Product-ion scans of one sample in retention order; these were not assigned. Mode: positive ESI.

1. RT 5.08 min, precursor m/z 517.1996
86.0288 46
110.0434 45
115.0586 36
127.0607 48
136.0512 26
166.0708 29
167.0702 40
169.0745 33
169.1120 33
189.0672 34
197.1091 32
333.0668 27
371.1630 32
409.1898 30
475.2006 28
514.3424 31
515.3685 187
517.1982 999

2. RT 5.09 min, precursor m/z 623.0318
125.9663 52
269.9238 49
287.9363 48
289.9308 82
331.9441 139
351.9509 101
353.9467 49
393.9638 239
413.9705 160
415.9659 137
455.9826 204
457.9794 66
475.9896 227
477.9856 388
540.0038 999
541.0075 97
558.0143 304
623.0317 745

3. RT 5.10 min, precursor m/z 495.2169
105.0054 958
106.0080 87
110.0429 40
129.0768 43
136.0503 46
148.9866 35
195.0650 55
211.0605 151
212.0611 40
373.1774 47
374.1811 48
422.1577 51
437.1889 36
439.1524 196
440.1497 63
475.1959 50
478.2098 48
495.2171 999

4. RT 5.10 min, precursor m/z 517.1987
70.0320 55
86.0658 69
115.0602 63
120.0554 129
129.0762 79
130.9773 67
143.0571 44
155.0587 116
459.2943 48
514.3566 67
515.3174 58
515.3656 202
517.2031 999

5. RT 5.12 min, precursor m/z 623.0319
269.9235 53
289.9309 92
290.9156 53
331.9441 143
333.9394 52
351.9514 97
353.9459 51
393.9635 249
413.9705 173
415.9657 151
455.9832 227
457.9781 71
475.9890 235
477.9854 393
540.0042 999
541.0054 85
558.0150 339
623.0318 802

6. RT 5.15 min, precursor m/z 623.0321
269.9230 56
289.9307 84
329.9487 58
331.9443 136
351.9510 107
353.9471 55
373.9558 53
393.9634 251
413.9697 163
415.9657 163
455.9820 212
457.9782 65
475.9895 254
477.9852 406
540.0035 999
541.0061 89
558.0143 322
623.0313 877

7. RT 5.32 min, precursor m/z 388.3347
114.0643 72
130.9751 40
132.0772 726
133.0792 71
149.0213 30
150.0888 71
207.0165 38
223.0469 152
224.0471 30
225.0264 234
226.0280 41
227.0194 44
281.0363 58
283.2503 999
284.2557 224
285.2589 34
299.0500 102
388.3359 83

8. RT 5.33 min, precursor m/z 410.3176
88.0455 57
114.0634 75
129.0763 62
130.9781 48
132.0765 999
133.0793 77
410.3171 704

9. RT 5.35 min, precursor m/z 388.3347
70.0313 70
84.0504 45
114.0640 149
132.0768 820
148.9912 40
150.0923 55
176.9847 46
225.0275 158
261.0562 34
283.2508 999
284.2564 235
388.3362 96

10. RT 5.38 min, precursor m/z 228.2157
88.0447 195
102.0621 59
116.0833 57
124.0603 84
125.0500 53
130.0964 69
148.0659 60
181.0762 92
228.2155 999

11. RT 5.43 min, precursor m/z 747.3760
86.0651 53
155.0584 42
263.1213 44
537.2858 41
568.2772 48
691.3251 55
714.3710 43
747.3763 999

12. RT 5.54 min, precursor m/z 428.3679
70.0319 27
83.0558 37
95.0567 46
97.0361 20
115.0505 20
128.9278 22
129.0764 30
309.2669 999
310.2712 253
311.2810 56
428.3649 66

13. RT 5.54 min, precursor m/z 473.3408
81.0390 64
183.1323 62
251.0318 186
263.1239 54
307.0987 149
473.3430 999

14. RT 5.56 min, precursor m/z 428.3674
83.0526 25
109.0725 21
309.2669 999
310.2720 409
311.2772 37
428.3684 99

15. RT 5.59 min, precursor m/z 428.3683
81.0375 28
95.0536 22
97.0710 27
109.0728 34
121.0753 34
123.0919 21
309.2667 999
310.2704 242
311.2747 73
428.3696 56

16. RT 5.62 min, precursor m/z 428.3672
81.0378 25
95.0559 38
97.0335 25
99.0148 34
102.0621 24
109.0746 34
111.0518 29
120.0568 24
121.0758 50
123.0877 26
281.1263 30
309.2679 999
310.2700 235
311.2816 104
425.2137 28
428.3668 53

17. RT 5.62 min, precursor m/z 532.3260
102.0625 126
227.0832 98
251.0295 73
307.0956 79
311.2837 999
312.2843 117
363.1637 236
529.2642 89
529.3506 201
532.3226 150

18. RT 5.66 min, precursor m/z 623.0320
125.9656 47
269.9245 50
289.9305 76
290.9153 53
331.9430 141
351.9510 87
373.9555 44
393.9634 245
413.9705 160
415.9662 134
455.9827 222
457.9790 62
475.9888 218
477.9847 400
540.0037 999
541.0073 98
558.0148 347
623.0323 818

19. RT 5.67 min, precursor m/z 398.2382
95.0556 27
251.1108 27
283.2521 122
396.2218 36
396.4425 31
398.2385 999

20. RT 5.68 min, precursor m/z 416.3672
85.0707 24
251.0315 45
283.2505 612
284.2537 133
297.2668 999
298.2702 234
307.0958 34
416.3654 70

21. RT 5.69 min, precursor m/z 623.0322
269.9238 60
289.9309 94
331.9442 157
351.9516 106
353.9479 63
393.9640 294
413.9697 167
415.9655 150
455.9832 221
457.9776 82
475.9904 245
477.9850 434
540.0040 999
541.0057 117
558.0153 351
619.4381 97
620.4421 119
623.0317 899

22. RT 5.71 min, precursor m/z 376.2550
86.0293 232
91.0247 68
115.0274 78
117.0432 262
118.0514 35
119.0592 819
120.0628 100
129.0494 45
131.0610 132
143.0598 59
145.0775 999
146.0818 186
148.9892 37
157.0769 65
159.0951 398
160.0982 59
185.1127 49
376.2532 184

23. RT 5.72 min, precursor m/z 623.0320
289.9302 69
290.9161 49
331.9439 141
351.9522 103
353.9467 62
393.9626 253
413.9705 157
415.9672 138
455.9823 200
457.9790 63
475.9900 235
477.9849 382
540.0033 999
541.0054 95
558.0143 308
619.4391 85
620.4413 81
623.0309 772

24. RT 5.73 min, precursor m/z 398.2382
283.2492 118
309.2663 43
311.2841 66
398.2386 999

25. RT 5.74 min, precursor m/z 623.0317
287.9354 52
289.9311 83
329.9471 57
331.9440 135
351.9519 104
353.9458 54
373.9584 54
393.9633 243
413.9707 180
415.9660 156
455.9822 211
457.9785 73
475.9895 264
477.9849 430
540.0040 999
541.0063 81
558.0152 315
623.0312 801

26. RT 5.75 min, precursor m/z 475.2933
147.0930 21
251.0322 999
252.0352 149
307.0979 753
308.1017 191
309.1041 21
363.1631 512
364.1668 124
365.1684 25

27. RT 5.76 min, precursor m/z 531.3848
136.0535 14
155.0602 14
251.0304 26
307.0993 133
311.2806 31
363.1617 136
364.1678 18
419.2292 29
529.3516 30
531.3823 999

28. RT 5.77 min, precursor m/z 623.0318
269.9244 58
289.9317 85
290.9149 53
331.9434 144
351.9512 111
373.9576 50
393.9639 256
395.9587 54
413.9712 163
415.9662 151
455.9827 211
457.9789 65
475.9897 248
477.9852 390
540.0045 999
541.0063 96
558.0157 338
623.0311 824

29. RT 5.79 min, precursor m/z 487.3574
70.0321 75
171.0496 46
211.0607 70
228.2166 73
244.1120 61
256.2494 47
363.1608 40
485.1071 363
487.3578 999

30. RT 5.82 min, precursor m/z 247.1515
83.0319 55
103.0251 61
107.0313 66
107.0595 65
120.0541 200
124.0611 999
125.0614 117
130.9766 65
148.0626 219
154.0512 220

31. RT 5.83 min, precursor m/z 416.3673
70.0320 55
88.0451 95
114.0646 122
119.0607 24
132.0772 822
133.0806 69
150.0889 89
251.0338 24
283.2499 95
297.2678 91
298.2708 25
311.2840 999
312.2892 314
313.2919 27
416.3672 158

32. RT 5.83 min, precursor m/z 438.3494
70.0297 37
86.0648 36
114.0619 32
132.0772 701
183.1300 51
229.1377 137
243.7220 31
438.3503 999

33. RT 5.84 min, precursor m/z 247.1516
83.0291 61
98.0346 51
120.0545 376
124.0609 999
130.9769 54
148.0642 281
154.0504 208
165.0900 59

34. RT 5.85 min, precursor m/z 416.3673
70.0324 44
88.0454 62
114.0646 118
132.0769 954
133.0797 76
150.0894 110
283.2514 47
297.2691 39
311.2837 999
312.2859 340
313.2959 24
416.3680 158

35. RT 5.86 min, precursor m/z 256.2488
88.0450 160
97.0351 34
102.0643 74
116.0768 39
130.0970 31
158.1314 28
172.1462 27
256.2490 999

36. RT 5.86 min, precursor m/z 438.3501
114.0647 33
132.0769 794
133.0804 59
180.0410 29
183.1263 135
211.1270 44
229.1396 157
309.2647 73
323.2870 32
326.1985 31
438.3512 999

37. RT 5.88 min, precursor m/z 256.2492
74.0274 39
83.0521 23
88.0454 116
102.0623 104
116.0832 28
130.0975 33
256.2487 999

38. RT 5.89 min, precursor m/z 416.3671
70.0314 24
88.0444 33
114.0635 102
132.0771 786
133.0806 60
150.0897 75
251.0297 37
283.2499 84
297.2594 22
311.2832 999
312.2870 179
313.2863 36
416.3677 192

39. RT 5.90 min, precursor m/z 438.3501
70.0330 73
132.0767 999
133.0781 86
134.0840 58
180.0442 113
181.0280 59
183.1281 99
211.1233 70
229.1389 262
309.2652 147
326.1950 70
438.3495 984

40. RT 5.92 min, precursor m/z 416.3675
114.0641 80
132.0771 729
133.0805 58
150.0893 96
297.2672 42
311.2823 999
312.2848 390
416.3654 147

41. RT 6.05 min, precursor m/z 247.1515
93.0401 66
98.0313 75
107.0321 116
120.0539 236
124.0608 999
130.9777 54
148.0638 247
154.0487 85
165.0926 96

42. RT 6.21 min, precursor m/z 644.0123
301.2000 79
641.4078 999
641.9378 70
642.4124 506
644.0088 67

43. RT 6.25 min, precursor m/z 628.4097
184.8662 37
363.1686 30
584.3864 46
584.8828 75
624.0364 37
625.0391 143
626.0449 50
628.4077 999

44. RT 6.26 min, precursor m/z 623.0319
269.9232 62
289.9300 78
291.9275 55
329.9489 51
331.9434 150
333.9420 50
351.9514 89
393.9637 240
413.9700 143
415.9665 148
455.9830 201
457.9783 66
475.9892 230
477.9854 394
540.0038 999
541.0071 100
558.0150 318
623.0308 931

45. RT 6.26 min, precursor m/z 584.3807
89.0290 16
133.0626 21
214.9518 31
228.9658 26
255.2169 15
301.1985 16
519.2589 62
540.3481 26
540.8540 21
558.0121 43
559.0179 20
584.3807 999

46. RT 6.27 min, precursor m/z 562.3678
89.0298 13
136.0492 14
166.0683 12
214.9493 12
280.2479 23
297.2845 21
308.2851 13
310.2979 15
419.2051 13
559.1307 55
559.4142 40
559.5162 153
560.1308 22
560.4256 14
560.5187 62
562.3679 999

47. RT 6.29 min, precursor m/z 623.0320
269.9247 52
287.9338 57
289.9317 82
331.9434 121
351.9507 78
373.9568 58
393.9633 252
395.9586 52
413.9694 164
415.9649 149
455.9830 174
457.9783 68
475.9884 230
477.9850 396
540.0034 999
541.0057 98
558.0148 349
623.0307 889

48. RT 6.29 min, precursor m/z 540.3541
172.9620 16
245.1125 17
256.2506 96
257.2545 26
282.2683 43
283.2552 40
284.2831 31
311.2865 31
497.2790 61
498.2779 21
540.3536 999

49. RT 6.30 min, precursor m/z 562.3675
184.8666 27
280.2480 30
283.2719 24
308.2811 24
310.2948 26
518.8445 29
559.1246 76
559.4242 40
559.5142 275
560.1348 72
560.5165 92
562.3664 999

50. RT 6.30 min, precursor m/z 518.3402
133.0603 31
166.0677 21
184.8724 20
252.8606 20
363.1581 23
515.3802 45
518.3394 999

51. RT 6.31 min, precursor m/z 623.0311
289.9311 76
291.9267 47
311.9350 48
331.9429 113
333.9396 50
351.9499 70
353.9465 59
393.9635 258
413.9696 162
415.9661 142
455.9828 194
457.9796 70
475.9899 217
477.9851 403
540.0039 999
541.0060 88
558.0151 325
623.0318 825

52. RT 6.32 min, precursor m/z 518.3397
184.8667 36
515.3781 58
518.3411 999

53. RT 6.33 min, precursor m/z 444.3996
311.2837 999
312.2886 292
325.3008 134
326.3076 62
444.3978 63

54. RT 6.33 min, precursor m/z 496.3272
184.8690 40
217.0680 36
325.1463 39
441.2103 40
442.2167 39
496.3256 999

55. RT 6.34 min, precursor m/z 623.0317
287.9351 52
289.9309 72
290.9148 48
331.9433 136
333.9406 49
351.9510 93
393.9638 246
395.9593 50
413.9708 175
415.9662 128
455.9825 217
457.9796 65
475.9892 228
477.9847 375
540.0040 999
541.0056 82
558.0148 300
623.0320 854

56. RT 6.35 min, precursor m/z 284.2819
69.0359 31
81.0387 30
88.0456 96
102.0622 119
111.0512 42
116.0787 48
121.0764 32
158.1348 36
200.1844 25
284.2814 999

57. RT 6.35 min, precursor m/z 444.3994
311.2828 999
312.2878 304
313.2885 34
325.2977 103
326.3049 21
444.3997 94

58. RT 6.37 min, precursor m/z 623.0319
287.9332 63
289.9314 65
290.9138 61
311.9354 55
331.9431 126
333.9392 56
351.9514 93
393.9637 259
413.9706 143
415.9658 143
455.9824 216
457.9799 56
475.9890 244
477.9854 423
540.0037 999
541.0062 96
558.0153 337
623.0314 936

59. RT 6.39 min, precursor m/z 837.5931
200.9350 39
537.4804 36
834.5765 42
835.4688 77
837.5967 999

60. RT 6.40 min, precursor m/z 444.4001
311.2830 999
312.2862 257
313.2911 25
325.2989 28
444.3986 102

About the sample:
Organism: Propionibacterium sp.
Instrument: impact HD
Sample: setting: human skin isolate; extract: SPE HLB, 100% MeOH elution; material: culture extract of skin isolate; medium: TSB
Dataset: Human Skin Microbiome Isolates
Tags: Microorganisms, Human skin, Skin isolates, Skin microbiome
